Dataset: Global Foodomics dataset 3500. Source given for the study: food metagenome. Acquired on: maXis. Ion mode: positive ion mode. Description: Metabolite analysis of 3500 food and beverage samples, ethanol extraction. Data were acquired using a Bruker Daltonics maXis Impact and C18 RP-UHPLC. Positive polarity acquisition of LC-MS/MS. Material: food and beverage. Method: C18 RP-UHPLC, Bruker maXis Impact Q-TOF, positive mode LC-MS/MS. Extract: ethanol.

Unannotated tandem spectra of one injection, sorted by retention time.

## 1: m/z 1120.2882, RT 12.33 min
309.2766 83
310.2882 29
1096.4028 28
1116.8000 67
1117.2817 40
1117.7701 36
1118.2869 31
1118.7181 29
1120.2843 999

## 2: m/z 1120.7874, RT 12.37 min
227.1967 53
309.2812 124
1117.2832 67
1117.7279 43
1117.7953 80
1118.0769 44
1118.7651 42
1119.0825 48
1120.7854 999

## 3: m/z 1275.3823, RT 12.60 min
227.2002 45
309.2777 163
310.2809 18
1271.5137 15
1271.8385 25
1272.1639 20
1272.4956 24
1272.8799 25
1273.4193 24
1275.3839 999

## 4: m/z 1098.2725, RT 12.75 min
309.2776 80
1094.3750 42
1094.7391 72
1095.0522 69
1095.2540 35
1095.4010 69
1095.7467 87
1096.0573 84
1096.2268 34
1096.4041 76
1096.7305 41
1098.2732 999

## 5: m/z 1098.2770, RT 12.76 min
227.2012 36
307.2713 32
309.2779 51
1094.7200 67
1095.0583 43
1095.3911 67
1095.7316 95
1096.0586 48
1096.3875 56
1096.7471 69
1098.2727 999

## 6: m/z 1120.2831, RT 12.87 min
227.1982 42
309.2759 85
310.2819 30
1116.4137 29
1116.7853 36
1117.2848 109
1117.7550 43
1117.8091 43
1118.7550 50
1120.2834 999

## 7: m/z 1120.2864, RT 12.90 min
307.2603 37
309.2729 60
1116.4148 48
1116.7384 50
1116.8002 77
1117.2841 106
1117.7710 49
1118.2810 45
1118.7720 39
1120.2844 999

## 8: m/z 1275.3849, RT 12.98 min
227.1982 47
309.2775 117
1271.4952 29
1271.8309 47
1272.1655 65
1272.5005 41
1272.8528 24
1273.3766 29
1273.4983 18
1275.3860 999

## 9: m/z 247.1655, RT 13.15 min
107.0585 112
124.0857 999
148.0870 253
164.1151 33
165.1082 41
189.1131 32
206.1414 32
